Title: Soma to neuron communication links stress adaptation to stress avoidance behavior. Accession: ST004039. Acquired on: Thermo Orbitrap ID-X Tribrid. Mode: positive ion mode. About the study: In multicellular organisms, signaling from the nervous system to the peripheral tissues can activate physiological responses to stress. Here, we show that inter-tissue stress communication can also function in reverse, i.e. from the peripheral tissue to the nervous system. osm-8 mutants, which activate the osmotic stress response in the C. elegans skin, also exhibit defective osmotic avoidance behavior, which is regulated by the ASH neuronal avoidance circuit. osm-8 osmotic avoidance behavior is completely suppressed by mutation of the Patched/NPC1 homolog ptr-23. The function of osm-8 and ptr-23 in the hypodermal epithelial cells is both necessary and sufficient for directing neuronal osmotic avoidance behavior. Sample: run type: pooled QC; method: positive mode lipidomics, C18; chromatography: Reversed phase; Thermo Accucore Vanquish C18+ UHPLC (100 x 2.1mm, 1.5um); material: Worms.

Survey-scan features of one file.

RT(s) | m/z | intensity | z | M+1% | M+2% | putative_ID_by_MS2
853 | 680.4797 | 2.5e8 | 1 | 46 | 11 |
853 | 663.4535 | 2.5e8 | 1 | 45 | 10 |
853 | 1342.9260 | 8.6e7 | 1 | 96 | 47 |
853 | 750.5576 | 6.5e7 | 1 | 50 | 34 |
853 | 764.5734 | 4.1e7 | 1 | 54 | 16 |
853 | 706.4953 | 4.0e7 | 1 | 47 | - |
853 | 1370.9573 | 2.9e7 | 1 | 94 | 44 |
853 | 1413.0041 | 1.7e7 | 1 | 96 | 54 |
853 | 768.5532 | 1.0e7 | 1 | 51 | - |
853 | 736.5426 | 6.3e6 | 1 | 49 | 22 |
853 | 734.5267 | 2.3e6 | 1 | 50 | - |
853 | 1398.9885 | 2.2e6 | 1 | 103 | 48 |
853 | 1368.9415 | 1.8e6 | 1 | 123 | - |
854 | 800.6157 | 1.5e7 | 1 | 56 | 16 | C45H86NO8P [M+H]+
854 | 780.5685 | 3.2e6 | 1 | 55 | - |
856 | 775.6316 | 4.3e7 | 1 | 48 | 13 |
856 | 721.5062 | 1.1e7 | 1 | 44 | 12 |
856 | 1383.9532 | 2.7e6 | 1 | 95 | 48 |
857 | 718.5378 | 4.9e6 | 1 | 43 | - | PE 34:1, C39H76NO8P [M+H]+
859 | 770.5659 | 1.8e6 | 1 | 44 | - | C43H81NO8P+
862 | 641.5713 | 2.6e7 | 1 | 42 | 10 | C39H77O6+
862 | 686.6288 | 1.8e7 | 1 | 47 | 12 | C41H84NO6+
862 | 658.5978 | 7.1e6 | 1 | 44 | 11 |
862 | 699.6241 | 4.3e6 | 1 | 47 | 12 |
862 | 663.5531 | 3.4e6 | 1 | 44 | 10 |
862 | 728.6759 | 2.6e6 | 1 | 52 | 12 |
862 | 1299.1619 | 2.4e6 | 1 | 92 | 40 |
862 | 684.6133 | 1.8e6 | 1 | 45 | - |
863 | 836.6157 | 3.0e6 | 1 | 57 | - |
865 | 658.5403 | 9.6e6 | 1 | 47 | 11 | DG 38:6, C41H68O5 [M+NH4]+
865 | 838.6317 | 2.2e6 | 1 | 49 | 15 |
865 | 782.5691 | 1.9e6 | 1 | 53 | 16 |
868 | 812.6159 | 6.1e6 | 1 | 52 | 15 | C46H86NO8P [M+H]+
868 | 726.5431 | 2.4e6 | 1 | 47 | - | C41H77NO7P+
871 | 714.5432 | 1.8e6 | 1 | 44 | - | C40H76NO7P [M+H]+
873 | 744.5536 | 1.5e7 | 1 | 44 | 12 |
873 | 706.5381 | 3.0e6 | 1 | 45 | 9 | PE 33:0, C38H76NO8P [M+H]+
876 | 807.6582 | 7.7e6 | 1 | 49 | 13 | C44H92N2O8P+
877 | 732.5536 | 1.7e7 | 1 | 43 | 11 | PE 35:1, C40H78NO8P [M+H]+
877 | 762.6004 | 4.1e6 | 1 | 47 | 12 | C42H84NO8P [M+H]+
882 | 752.5584 | 5.9e6 | 1 | 48 | 13 |
885 | 800.6156 | 1.5e8 | 1 | 50 | 13 | C45H86NO8P [M+H]+
885 | 774.6003 | 1.3e7 | 1 | 48 | 13 |
886 | 822.5976 | 4.3e6 | 1 | 52 | 13 | C45H86NNaO8P+
886 | 858.6689 | 3.6e6 | 1 | 57 | 17 |
891 | 658.5981 | 2.3e6 | 1 | 43 | 9 |
892 | 716.5588 | 3.0e6 | 1 | 45 | 10 | C40H79NO7P+
894 | 764.5577 | 2.2e6 | 1 | 51 | 18 | PC O-36:6, C44H78NO7P [M+H]+
895 | 672.5773 | 3.5e7 | 1 | 43 | 11 | C39H78NO7+
895 | 700.6083 | 2.0e7 | 1 | 45 | 12 | C41H82NO7+
895 | 713.6036 | 6.7e6 | 1 | 45 | 10 |
895 | 677.5324 | 4.2e6 | 1 | 45 | 13 | C39H74NaO7+
895 | 742.6554 | 4.1e6 | 1 | 49 | 13 | C44H88NO7+
895 | 655.5509 | 2.3e6 | 1 | 41 | 9 | C39H75O7+
895 | 483.4772 | 2.1e6 | 1 | 32 | - | C31H63O3+
897 | 732.5535 | 9.5e6 | 1 | 44 | 11 | PE 35:1, C40H78NO8P [M+H]+
897 | 794.5691 | 3.0e6 | 1 | 52 | - | PE 40:5, C45H80NO8P [M+H]+
900 | 728.5587 | 5.1e6 | 1 | 48 | 12 | C41H78NO7P [M+H]+
900 | 762.6004 | 1.9e6 | 1 | 49 | 14 | C42H85NO8P+
903 | 770.5690 | 5.5e6 | 1 | 47 | 14 | PE 38:3, C43H80NO8P [M+H]+
904 | 759.6369 | 1.3e7 | 1 | 48 | 12 | SM 38:1;O2, C43H87N2O6P [M+H]+
904 | 826.6315 | 9.7e6 | 1 | 51 | 14 | C47H88NO8P [M+H]+
904 | 754.5745 | 2.8e6 | 1 | 49 | 13 | C43H80NO7P [M+H]+
904 | 786.6005 | 2.4e6 | 1 | 48 | - | C44H85NO8P+
906 | 702.5433 | 1.9e6 | 1 | 46 | 9 | C39H77NO7P+
911 | 752.5584 | 8.9e6 | 1 | 46 | - |
911 | 720.5538 | 2.1e6 | 1 | 44 | 12 | PE 34:0, C39H78NO8P [M+H]+
912 | 742.5744 | 5.0e6 | 1 | 48 | 12 |
914 | 772.6241 | 4.8e6 | 1 | 48 | 14 | PC O-36:2, C44H86NO7P [M+H]+
915 | 684.2027 | 4.6e6 | 1 | 55 | 36 |
917 | 758.5689 | 1.9e7 | 1 | 48 | 13 |
917 | 814.6314 | 8.6e6 | 1 | 51 | 15 | C46H88NO8P [M+H]+
917 | 730.5744 | 4.5e6 | 1 | 47 | 10 |
918 | 789.6474 | 8.7e7 | 1 | 49 | 13 |
918 | 762.6004 | 2.4e6 | 1 | 49 | 17 | C42H84NO8P [M+H]+
920 | 788.6160 | 3.5e7 | 1 | 49 | 13 | C44H86NO8P [M+H]+
920 | 732.5536 | 1.1e7 | 1 | 48 | 12 | PE 35:1, C40H78NO8P [M+H]+
920 | 846.6689 | 2.1e6 | 1 | 53 | 15 |
926 | 704.5588 | 4.1e6 | 1 | 43 | 10 | C39H79NO7P+
929 | 728.5587 | 3.0e7 | 1 | 45 | 12 | C41H79NO7P+
929 | 622.5405 | 1.8e6 | 1 | 40 | 9 | DG 35:3, C38H68O5 [M+NH4]+
930 | 754.5743 | 2.6e6 | 1 | 46 | - | C43H80NO7P [M+H]+
932 | 690.5431 | 3.4e6 | 1 | 43 | 10 | C38H76NO7P [M+H]+
932 | 804.6557 | 3.0e6 | 1 | 50 | 15 | C45H90NO10+
933 | 821.6740 | 2.4e6 | 1 | 49 | 14 | C45H94N2O8P+
942 | 672.5560 | 6.5e6 | 1 | 47 | 11 | DG 39:6, C42H70O5 [M+NH4]+
944 | 772.5847 | 2.5e6 | 1 | 49 | - | C43H83NO8P+
946 | 730.5742 | 4.0e7 | 1 | 45 | 11 |
946 | 1460.1418 | 2.1e6 | 1 | 92 | - |
949 | 746.5690 | 2.6e7 | 1 | 44 | 12 |
949 | 692.5588 | 2.0e6 | 1 | 44 | 12 | C38H79NO7P+
949 | 742.5744 | 2.0e6 | 1 | 41 | 10 | C42H81NO7P+
950 | 716.5587 | 1.0e7 | 1 | 48 | - | C40H79NO7P+
950 | 776.6160 | 6.0e6 | 1 | 49 | 16 | C43H87NO8P+
950 | 803.6634 | 3.2e6 | 1 | 59 | - |
953 | 754.5741 | 1.1e7 | 1 | 49 | 13 | C43H81NO7P+
953 | 786.6366 | 5.7e6 | 1 | 49 | 14 |
955 | 814.6313 | 2.9e7 | 1 | 52 | 15 | C46H88NO8P [M+H]+
955 | 872.6846 | 1.9e6 | 1 | 55 | 18 |
956 | 773.6526 | 7.6e7 | 1 | 48 | 12 | C44H90N2O6P+
958 | 795.6346 | 2.6e6 | 1 | 54 | 12 |
959 | 714.6242 | 3.5e6 | 1 | 49 | 13 | C42H84NO7+
959 | 636.5561 | 3.4e6 | 1 | 44 | 9 | DG 36:3, C39H70O5 [M+NH4]+
962 | 744.5904 | 2.4e6 | 1 | 47 | 11 | C42H83NO7P+
965 | 714.6605 | 8.2e6 | 1 | 48 | 13 | C43H88NO6+
967 | 803.6628 | 2.3e7 | 1 | 51 | 13 |
967 | 786.6448 | 2.2e7 | 1 | 49 | 15 | C45H88NO9+
967 | 669.6027 | 1.0e7 | 1 | 44 | 11 | C41H81O6+
967 | 718.5748 | 8.2e6 | 1 | 46 | 13 |
967 | 727.6556 | 4.4e6 | 1 | 47 | 14 |
967 | 686.6292 | 3.9e6 | 1 | 43 | 11 |
967 | 742.5746 | 3.5e6 | 1 | 43 | - | C42H81NO7P+
967 | 772.6209 | 2.9e6 | 1 | 50 | 14 | PC O-36:2, C44H86NO7P [M+H]+
967 | 768.6341 | 2.1e6 | 1 | 48 | 11 | C45H85NO8 [M+H]+
968 | 716.5586 | 1.0e7 | 1 | 46 | - | C40H79NO7P+
968 | 802.6317 | 3.3e6 | - | - | - | C45H89NO8P+
968 | 864.6472 | 1.9e6 | 1 | 63 | 20 | C50H90NO8P [M+H]+
970 | 756.5898 | 5.0e6 | 1 | 49 | 13 | C43H82NO7P [M+H]+
973 | 660.5561 | 1.9e7 | 1 | 46 | 10 | DG 38:5, C41H70O5 [M+NH4]+
973 | 688.5873 | 3.8e6 | 1 | 49 | 13 |
973 | 665.5114 | 2.7e6 | 1 | 48 | 11 |
974 | 731.6060 | 2.7e6 | 1 | 54 | 12 | C41H84N2O6P+
976 | 734.5694 | 1.9e6 | 1 | 42 | 11 | PE 35:0, C40H80NO8P [M+H]+
977 | 772.5848 | 4.8e6 | 1 | 48 | 13 | C43H83NO8P+
979 | 835.6895 | 8.7e6 | 1 | 51 | 14 | C46H96N2O8P+
980 | 828.6474 | 5.5e6 | 1 | 53 | 15 | C47H91NO8P+
980 | 605.5843 | 4.2e6 | 1 | 42 | 9 |
980 | 679.4307 | 2.1e6 | 1 | 46 | 11 |
982 | 744.5900 | 2.8e7 | 1 | 46 | 11 | C42H83NO7P+
984 | 802.6316 | 1.3e7 | 1 | 50 | 13 | C45H89NO8P+
984 | 774.6368 | 7.9e6 | 1 | 50 | 15 | PC O-36:1, C44H88NO7P [M+H]+
985 | 718.5744 | 1.9e7 | 1 | 45 | 11 |
990 | 728.6396 | 1.2e7 | 1 | 48 | 13 |
990 | 756.5898 | 3.6e6 | 1 | 46 | 12 | C43H83NO7P+
990 | 770.6864 | 3.1e6 | 1 | 53 | 13 |
990 | 705.5636 | 2.9e6 | 1 | 49 | 11 |
991 | 700.6083 | 2.6e7 | 1 | 45 | 11 | C41H82NO7+
991 | 741.6348 | 4.3e6 | 1 | 50 | 11 |
991 | 760.5847 | 2.6e6 | 1 | 51 | 13 | PE 37:1, C42H82NO8P [M+H]+
991 | 586.5405 | 2.6e6 | 1 | 35 | - |
993 | 558.5090 | 6.4e6 | 1 | 35 | - | C33H68NO5+
993 | 775.6682 | 4.6e6 | 1 | 50 | 14 | SM 39:0;O2, C44H91N2O6P [M+H]+
993 | 1098.9845 | 2.2e6 | 1 | 65 | - |
994 | 730.5741 | 1.2e8 | 1 | 45 | 11 | C41H81NO7P+
994 | 1460.1413 | 1.1e7 | 1 | 98 | 46 |
994 | 610.5766 | 1.0e7 | 1 | 45 | 7 | C38H76NO4+
994 | 592.5661 | 4.5e6 | 1 | 48 | 11 |
994 | 752.5557 | 2.0e6 | 1 | 47 | 10 |
996 | 817.6787 | 1.2e7 | 1 | 53 | - |
996 | 525.4876 | 4.3e6 | 1 | 36 | 8 | C33H65O4+
996 | 542.5142 | 2.9e6 | 1 | 38 | - | C33H68NO4+
997 | 758.2212 | 6.2e6 | 1 | 66 | 49 |
997 | 624.5560 | 4.0e6 | 1 | 41 | 9 | DG 35:2, C38H70O5 [M+NH4]+
997 | 570.5455 | 2.4e6 | 1 | 35 | 8 |
1000 | 787.6680 | 1.2e7 | 1 | 52 | 13 |
1000 | 642.6028 | 1.2e7 | 1 | 44 | 11 | C39H80NO5+
1003 | 758.6055 | 2.9e6 | 1 | 49 | 11 | C43H85NO7P+
1006 | 760.5846 | 5.9e6 | 1 | 47 | 12 | PE 37:1, C42H82NO8P [M+H]+
1006 | 756.5900 | 4.0e6 | 1 | 47 | - | C43H83NO7P+
1008 | 732.5899 | 8.3e7 | 1 | 45 | 11 |
1008 | 1464.1725 | 5.4e6 | 1 | 104 | 48 |
1008 | 800.6607 | 4.8e6 | 1 | 54 | 15 |
1009 | 817.6786 | 4.3e7 | 1 | 50 | 14 |
1009 | 816.6474 | 3.5e6 | 1 | 54 | 12 | C46H90NO8P [M+H]+
1009 | 790.6311 | 2.1e6 | 1 | 46 | 17 | PC 36:0, C44H88NO8P [M+H]+
1014 | 786.6005 | 2.4e6 | 1 | 51 | 12 | C44H85NO8P+
1017 | 832.6869 | 4.4e6 | 1 | 53 | 15 | C47H93NO10 [M+H]+
1017 | 650.5718 | 1.8e6 | 1 | 45 | 9 | DG 37:3, C40H72O5 [M+NH4]+
1019 | 718.5744 | 2.4e6 | 1 | 43 | 11 | C40H80NO7P [M+H]+
1020 | 572.5247 | 8.9e6 | 1 | 38 | 7 | C34H70NO5+
1020 | 758.6054 | 6.5e6 | 1 | 49 | 13 |
1020 | 638.5717 | 5.8e6 | 1 | 45 | 8 | DG 36:2, C39H72O5 [M+NH4]+
1020 | 600.5561 | 5.2e6 | 1 | 40 | 8 |
1020 | 1127.0161 | 3.1e6 | 1 | 79 | - |
1020 | 849.7050 | 2.6e6 | 1 | 48 | 14 | C47H98N2O8P+
1025 | 1059.6473 | 2.9e6 | 1 | 74 | 29 |
1026 | 801.6841 | 2.3e6 | 1 | 52 | 15 |
1029 | 774.6003 | 5.4e6 | 1 | 47 | 13 | C43H85NO8P+
1031 | 744.5898 | 1.3e7 | 1 | 52 | - | C42H82NO7P [M+H]+
1031 | 594.5820 | 5.0e6 | 1 | 40 | 10 |
1031 | 814.6764 | 2.8e6 | 1 | 54 | 17 | C47H92NO9+
1031 | 720.5900 | 2.0e6 | 1 | 46 | 12 | C40H83NO7P+
1032 | 624.5923 | 6.0e7 | 1 | 44 | 8 | C39H77NO4 [M+H]+
1032 | 606.5818 | 2.4e7 | 1 | 42 | 9 | C39H76NO3+
1032 | 831.6946 | 4.6e6 | 1 | 59 | - |
1032 | 646.5743 | 3.7e6 | 1 | 49 | 11 |
1032 | 1248.1779 | 2.5e6 | 1 | 87 | 44 | C78H155N2O8+
1032 | 669.6504 | 2.4e6 | 1 | 48 | 11 |
1034 | 742.6552 | 1.2e7 | 1 | 50 | 15 | C44H88NO7+
1034 | 770.6864 | 5.8e6 | 1 | 52 | 12 |
1038 | 656.6187 | 3.7e6 | 1 | 41 | 11 | C40H82NO5+
1040 | 742.6918 | 8.2e6 | 1 | 51 | 13 |
1040 | 801.6840 | 7.6e6 | 1 | 53 | 15 |
1040 | 697.6338 | 7.3e6 | 1 | 47 | 12 | C43H85O6+
1040 | 714.6609 | 3.3e6 | 1 | 46 | 13 | C43H88NO6+
1040 | 740.6763 | 2.4e6 | 1 | 48 | - |
1040 | 712.6448 | 2.2e6 | 1 | 46 | - | C43H86NO6+
1041 | 755.6869 | 2.6e6 | 1 | 49 | 11 |
1041 | 794.6079 | 1.8e6 | 1 | 62 | 15 |
1043 | 814.6761 | 1.6e7 | 1 | 52 | 15 | C47H92NO9+
1043 | 774.6005 | 2.4e6 | 1 | 48 | 12 | PE 38:1, C43H84NO8P [M+H]+
1044 | 746.6058 | 8.7e6 | 1 | 46 | 13 |
1044 | 744.5898 | 4.6e6 | 1 | 52 | - | C42H83NO7P+
1044 | 742.5980 | 1.9e6 | 1 | 54 | - |
1046 | 831.6943 | 8.5e6 | 1 | 54 | 15 |
1049 | 800.6160 | 2.7e6 | 1 | 51 | 14 | C45H87NO8P+
1051 | 846.7023 | 1.8e6 | 1 | 51 | 14 | C48H95NO10 [M+H]+
1054 | 863.7209 | 1.8e6 | 1 | 59 | 18 | C48H100N2O8P+
1055 | 746.6057 | 7.7e6 | 1 | 49 | 12 | C42H84NO7P [M+H]+
1055 | 638.6083 | 2.1e6 | 1 | 48 | - | C40H80NO4+
1057 | 832.2405 | 3.1e6 | 1 | 74 | 60 |
1060 | 670.6344 | 1.8e6 | 1 | 44 | - |
1061 | 788.6161 | 3.5e6 | 1 | 50 | 12 | PE 39:1, C44H86NO8P [M+H]+
1061 | 728.6397 | 2.5e6 | 1 | 46 | 14 | C43H86NO7+
1061 | 756.6709 | 2.0e6 | 1 | 48 | 14 |
1063 | 758.6055 | 3.1e6 | 1 | 49 | 14 |
1063 | 828.6921 | 2.3e6 | 1 | 52 | - |
1066 | 608.5975 | 2.5e7 | 1 | 41 | 9 | C39H78NO3+
1066 | 590.5869 | 5.4e6 | 1 | 43 | 8 | C39H76NO2+
1066 | 630.5794 | 2.2e6 | 1 | 43 | 11 |
1067 | 638.6079 | 1.6e7 | 1 | 47 | 8 |
1067 | 620.5973 | 6.0e6 | 1 | 41 | 10 |
1069 | 652.5873 | 3.1e6 | 1 | 45 | 13 | DG 37:2, C40H74O5 [M+NH4]+
1072 | 670.6340 | 1.4e7 | 1 | 47 | 11 | C41H83NO5 [M+H]+
1073 | 598.5768 | 4.4e6 | 1 | 40 | 9 |
1073 | 828.6920 | 4.2e6 | 1 | 58 | 14 | C48H94NO9+
1073 | 553.5189 | 3.6e6 | 1 | 43 | 9 |
1073 | 570.5454 | 3.6e6 | 1 | 37 | - | C35H72NO4+
1073 | 788.6160 | 3.1e6 | 1 | 46 | 13 | PE 39:1, C44H86NO8P [M+H]+
1075 | 760.6212 | 1.8e6 | 1 | 47 | 12 | C43H87NO7P+
1078 | 845.7098 | 5.1e6 | 1 | 55 | 17 |
1083 | 808.6236 | 4.8e6 | 1 | 61 | 18 |
1086 | 652.6238 | 9.6e6 | 1 | 44 | 10 | C41H82NO4+
1086 | 634.6132 | 3.0e6 | 1 | 43 | - | C41H79NO3 [M+H]+
1086 | 706.5979 | 2.5e6 | 1 | 48 | 10 |
1089 | 744.5922 | 1.2e7 | 1 | 54 | 16 |
1089 | 772.6235 | 4.3e6 | 1 | 58 | 16 |
1090 | 610.6131 | 5.6e6 | 1 | 44 | 9 | C39H79NO3 [M+H]+
1090 | 770.6864 | 3.7e6 | 1 | 54 | - |
1092 | 668.5822 | 2.8e6 | 1 | 49 | - |
1092 | 802.6317 | 2.8e6 | 1 | 52 | 13 | PE 40:1, C45H88NO8P [M+H]+
1095 | 647.4585 | 1.2e8 | 1 | 46 | 11 |
1096 | 622.6133 | 4.7e6 | 1 | 45 | 10 |
1096 | 739.7285 | 3.2e6 | 1 | 55 | - |
1098 | 652.6236 | 4.1e7 | 1 | 46 | 9 | C41H81NO4 [M+H]+
1098 | 634.6132 | 1.4e7 | 1 | 42 | 10 | C41H79NO3 [M+H]+
1098 | 674.6054 | 3.2e6 | 1 | 45 | 10 |
1098 | 697.6815 | 2.0e6 | 1 | 50 | - |
1099 | 906.2590 | 2.5e6 | 1 | 85 | 71 |
1101 | 684.6497 | 4.0e6 | 1 | 48 | 12 | C42H85NO5 [M+H]+
1101 | 842.7075 | 2.4e6 | 1 | 51 | 15 | C49H96NO9+
1102 | 720.6134 | 2.9e6 | 1 | 48 | - | C44H82NO6+
1113 | 814.6706 | 9.0e6 | 1 | 61 | 19 |
1115 | 694.5978 | 9.3e6 | 1 | 45 | 12 | C42H76O6 [M+NH4]+
1115 | 666.6395 | 6.1e6 | 1 | 49 | 11 | C42H84NO4+
1115 | 722.6295 | 3.8e6 | 1 | 47 | 13 |
1115 | 636.6290 | 1.8e6 | 1 | 41 | - | C41H81NO3 [M+H]+
1124 | 666.6393 | 1.2e7 | 1 | 47 | 9 |
1124 | 648.6287 | 3.7e6 | 1 | 45 | 11 | C42H81NO3 [M+H]+
1125 | 636.6287 | 7.9e6 | 1 | 45 | 10 | C41H81NO3 [M+H]+
1128 | 698.6654 | 4.2e6 | 1 | 46 | 11 |
1130 | 708.6133 | 7.6e6 | 1 | 49 | 11 | C43H82NO6+
1130 | 736.6450 | 3.8e6 | 1 | 46 | 12 |
1133 | 980.2780 | 2.2e6 | 1 | 98 | 83 |
1133 | 698.6445 | 2.1e6 | 1 | 54 | 10 | C46H84NO3+
1133 | 626.6081 | 2.1e6 | 1 | 42 | - |
1133 | 598.5768 | 2.0e6 | 1 | 41 | - |
1139 | 680.6549 | 3.4e6 | 1 | 52 | - | C43H86NO4+
1139 | 734.6291 | 2.0e6 | 1 | 50 | - | TG 42:3, C45H80O6 [M+NH4]+
1140 | 962.7231 | 5.3e6 | 1 | 70 | 28 | TG 60:15, C63H92O6 [M+NH4]+
1142 | 750.6603 | 2.0e6 | 1 | 50 | - |
1143 | 780.6284 | 7.0e6 | 1 | 61 | 20 |
1143 | 722.6290 | 5.6e6 | 1 | 47 | - | TG 41:2, C44H80O6 [M+NH4]+
1143 | 638.6443 | 2.8e6 | 1 | 48 | 10 | C41H83NO3 [M+H]+
1147 | 696.6133 | 3.5e6 | 1 | 45 | 12 | TG 39:1, C42H78O6 [M+NH4]+
1148 | 680.6547 | 8.0e6 | 1 | 48 | 11 | C43H85NO4 [M+H]+
1148 | 662.6443 | 2.3e6 | 1 | 50 | - | C43H83NO3 [M+H]+
1151 | 712.6810 | 1.8e6 | 1 | 48 | - | C44H89NO5 [M+H]+
1154 | 722.6291 | 3.9e6 | 1 | 47 | - | TG 41:2, C44H80O6 [M+NH4]+
1156 | 938.7227 | 1.8e6 | 1 | 71 | 23 | C61H92O6 [M+NH4]+
1159 | 748.6445 | 3.8e6 | 1 | 52 | - | TG 43:3, C46H82O6 [M+NH4]+
1160 | 714.6392 | 6.6e6 | 1 | 51 | 15 | C46H84NO4+
1160 | 742.6708 | 3.0e6 | 1 | 56 | 13 |
1162 | 694.6706 | 2.7e6 | 1 | 45 | - | C44H88NO4+
1162 | 964.7389 | 2.5e6 | 1 | 64 | 26 |
1162 | 1054.2965 | 2.2e6 | 1 | 100 | 95 |
1165 | 900.7070 | 2.9e6 | 1 | 69 | 24 | C58H94NO6+
1166 | 812.6548 | 8.5e7 | 1 | 60 | 19 |
1166 | 840.6858 | 2.0e7 | 1 | 59 | 18 |
1166 | 795.6285 | 3.9e6 | 1 | 51 | 18 |
1166 | 817.6102 | 3.9e6 | 1 | 67 | 20 |
1166 | 882.7330 | 3.7e6 | 1 | 74 | 29 |
1166 | 853.6811 | 3.5e6 | 1 | 59 | 16 |
1166 | 838.6700 | 3.3e6 | 1 | 60 | - |
1169 | 964.7388 | 1.8e6 | 1 | 61 | - |
1174 | 748.6446 | 2.7e6 | 1 | 49 | - | TG 43:3, C46H82O6 [M+NH4]+
1175 | 736.6447 | 5.8e6 | 1 | 51 | 12 |
1175 | 914.7227 | 2.8e6 | 1 | 68 | - | C59H96NO6+
1175 | 888.7072 | 2.8e6 | 1 | 62 | - | C57H94NO6+
1175 | 764.6765 | 2.3e6 | 1 | 54 | 15 | C47H90NO6+
1177 | 724.6448 | 3.2e6 | 1 | 59 | 14 |
1177 | 690.6393 | 2.5e6 | 1 | 49 | - | C44H84NO4+
1182 | 940.7388 | 5.8e6 | 1 | 70 | 25 | TG 58:12, C61H94O6 [M+NH4]+
1182 | 676.6600 | 5.3e6 | 1 | 46 | - | C44H86NO3+
1182 | 746.7384 | 3.0e6 | 1 | 51 | - |
1182 | 704.6915 | 2.7e6 | 1 | 52 | - |
1185 | 762.6600 | 1.4e7 | 1 | 50 | 13 |
1185 | 790.6920 | 3.2e6 | 1 | 59 | 16 |
1185 | 1128.3155 | 2.6e6 | 1 | 109 | 99 |
1186 | 902.7227 | 9.7e6 | 1 | 64 | 23 | C58H92O6 [M+NH4]+
1188 | 966.7543 | 2.2e6 | 1 | 76 | - | TG 60:13, C63H96O6 [M+NH4]+
1189 | 788.6760 | 2.7e6 | 1 | 57 | - | TG 46:4, C49H86O6 [M+NH4]+
1189 | 678.6393 | 2.4e6 | 1 | 51 | 9 |
1191 | 890.7228 | 2.6e6 | 1 | 60 | - |
1192 | 750.6601 | 1.1e7 | 1 | 50 | 14 |
1192 | 778.6897 | 2.7e6 | 1 | 56 | 16 |
1194 | 916.7384 | 4.4e6 | 1 | 65 | - | C59H98NO6+
1194 | 826.6917 | 2.4e6 | 1 | 59 | - | C52H88O6 [M+NH4]+
1197 | 852.7070 | 4.1e6 | 1 | 63 | - | C54H90O6 [M+NH4]+
1198 | 928.7380 | 2.4e7 | 1 | 67 | 25 | TG 57:11, C60H94O6 [M+NH4]+
1198 | 878.7226 | 7.0e6 | 1 | 63 | - |
1198 | 802.6915 | 4.7e6 | 1 | 61 | - | TG 47:4, C50H88O6 [M+NH4]+
1198 | 956.7697 | 4.1e6 | 1 | 62 | 23 |
1198 | 814.6916 | 3.1e6 | 1 | 52 | - | TG 48:5, C51H88O6 [M+NH4]+
1198 | 742.6706 | 2.6e6 | 1 | 53 | 16 | C48H88NO4+
1198 | 666.6394 | 2.5e6 | 1 | 53 | - | C42H84NO4+
1200 | 738.6604 | 3.3e6 | 1 | 51 | 12 |
1200 | 664.6600 | 2.3e6 | 1 | 51 | 13 |
1200 | 734.7382 | 1.9e6 | 1 | 60 | 17 |
1200 | 793.7110 | 1.9e6 | 1 | 31 | - |
1201 | 692.6546 | 1.8e7 | 1 | 48 | - | C44H86NO4+
1201 | 764.6757 | 1.2e7 | 1 | 54 | - |
1201 | 762.7329 | 6.3e6 | 1 | 55 | 16 |
1201 | 720.6863 | 5.9e6 | 1 | 53 | - |
1201 | 1203.3345 | 3.3e6 | 1 | 93 | 66 |
1201 | 776.7485 | 3.0e6 | 1 | 53 | - |
1201 | 1202.3338 | 2.6e6 | - | - | - |
1201 | 675.6281 | 2.4e6 | 1 | 57 | - | C44H83O4+
1203 | 840.7068 | 5.5e6 | 1 | 62 | - | TG 50:6, C53H90O6 [M+NH4]+
1204 | 942.7541 | 1.9e7 | 1 | 66 | 26 |
1204 | 970.7848 | 3.3e6 | 1 | 66 | 22 | C63H104NO6+
1206 | 776.6756 | 1.7e7 | 1 | 55 | - | TG 45:3, C48H86O6 [M+NH4]+
1206 | 866.7226 | 8.3e6 | 1 | 62 | - | TG 52:7, C55H92O6 [M+NH4]+
1206 | 892.7382 | 7.9e6 | 1 | 60 | - | TG 54:8, C57H94O6 [M+NH4]+
1206 | 916.7382 | 7.3e6 | 1 | 65 | - |
1206 | 846.7542 | 2.1e6 | 1 | 60 | - |
1207 | 678.6755 | 1.3e7 | 1 | 49 | - | C44H88NO3+
1207 | 904.7382 | 1.2e7 | 1 | 64 | - | TG 55:9, C58H94O6 [M+NH4]+
1207 | 748.7536 | 8.8e6 | 1 | 53 | 13 |
1207 | 752.6758 | 6.2e6 | 1 | 51 | 13 | C46H90NO6+
1207 | 762.7693 | 5.0e6 | 1 | 53 | - |
1207 | 706.7071 | 4.7e6 | 1 | 47 | - |
1207 | 661.6491 | 3.7e6 | 1 | 41 | - |
1207 | 718.6705 | 1.8e6 | 1 | 51 | - |
1210 | 854.7226 | 1.1e7 | 1 | 63 | - | TG 51:6, C54H92O6 [M+NH4]+
1210 | 828.7072 | 7.9e6 | 1 | 55 | - | TG 49:5, C52H90O6 [M+NH4]+
1212 | 790.6912 | 3.8e7 | 1 | 56 | - | TG 46:3, C49H88O6 [M+NH4]+
1212 | 918.7538 | 1.0e7 | 1 | 67 | - |
1212 | 818.7228 | 7.5e6 | 1 | 58 | 20 |
1212 | 704.6912 | 3.5e6 | 1 | 58 | - | C46H90NO3+
1212 | 860.7697 | 3.4e6 | 1 | 63 | - | C54H102NO6+
1212 | 774.7694 | 2.1e6 | 1 | 55 | - |
1214 | 880.7383 | 1.8e7 | 1 | 60 | - | TG 53:7, C56H94O6 [M+NH4]+
1214 | 930.7538 | 1.1e7 | 1 | 67 | - | TG 57:10, C60H96O6 [M+NH4]+
1214 | 1277.3537 | 2.6e6 | 1 | 99 | 79 |
1214 | 1276.3531 | 1.9e6 | - | - | - |
1215 | 816.7072 | 1.2e7 | 1 | 58 | - | TG 48:4, C51H90O6 [M+NH4]+
1215 | 944.7699 | 1.0e7 | 1 | 70 | - | TG 58:10, C61H98O6 [M+NH4]+
1215 | 740.6761 | 2.1e6 | 1 | 55 | - |
1218 | 778.6914 | 2.2e7 | 1 | 54 | - | TG 45:2, C48H88O6 [M+NH4]+
1218 | 842.7225 | 1.5e7 | 1 | 56 | - | TG 50:5, C53H92O6 [M+NH4]+
1218 | 680.6548 | 8.9e6 | 1 | 44 | 12 | C43H86NO4+
1218 | 750.7330 | 5.8e6 | 1 | 55 | 16 |
1218 | 708.6865 | 3.8e6 | 1 | 51 | 13 |
1218 | 663.6285 | 3.6e6 | 1 | 55 | 12 |
1218 | 848.7697 | 2.9e6 | 1 | 59 | - |
1218 | 706.6706 | 2.2e6 | 1 | 45 | - |
1220 | 478.3889 | 4.0e6 | 1 | 33 | - | C29H52NO4+
1221 | 906.7536 | 3.4e7 | 1 | 63 | - |
1221 | 830.7228 | 1.8e7 | 1 | 55 | - | TG 49:4, C52H92O6 [M+NH4]+
1221 | 956.7697 | 1.2e7 | 1 | 72 | 25 | TG 59:11, C62H98O6 [M+NH4]+
1221 | 935.7872 | 3.1e6 | 1 | 34 | - |
1223 | 694.6703 | 2.9e7 | 1 | 50 | 13 |
1223 | 764.7486 | 1.6e7 | 1 | 56 | 15 |
1223 | 778.7642 | 9.5e6 | 1 | 54 | 16 |
1223 | 722.7019 | 9.4e6 | 1 | 50 | - |
1223 | 735.6970 | 2.2e6 | 1 | 47 | - |
1224 | 792.7071 | 2.6e7 | 1 | 56 | 17 |
1224 | 766.6915 | 1.0e7 | 1 | 56 | 14 | C47H92NO6+
1224 | 677.6438 | 7.6e6 | 1 | 51 | - | C44H85O4+
1226 | 868.7381 | 4.4e7 | 1 | 63 | - |
1226 | 856.7383 | 1.5e7 | 1 | 63 | - | TG 51:5, C54H94O6 [M+NH4]+
1226 | 932.7694 | 1.1e7 | 1 | 77 | - | C60H102NO6+
1226 | 720.6863 | 6.2e6 | 1 | 53 | - | C46H90NO4+
1226 | 762.7693 | 5.0e6 | 1 | 54 | 16 |
1226 | 692.6912 | 4.4e6 | 1 | 52 | - |
1226 | 862.7852 | 3.3e6 | 1 | 63 | - |
1226 | 938.8166 | 2.8e6 | 1 | 60 | - |
1226 | 790.7646 | 2.7e6 | 1 | 57 | 16 |
1226 | 996.8347 | 2.2e6 | 1 | 60 | - |
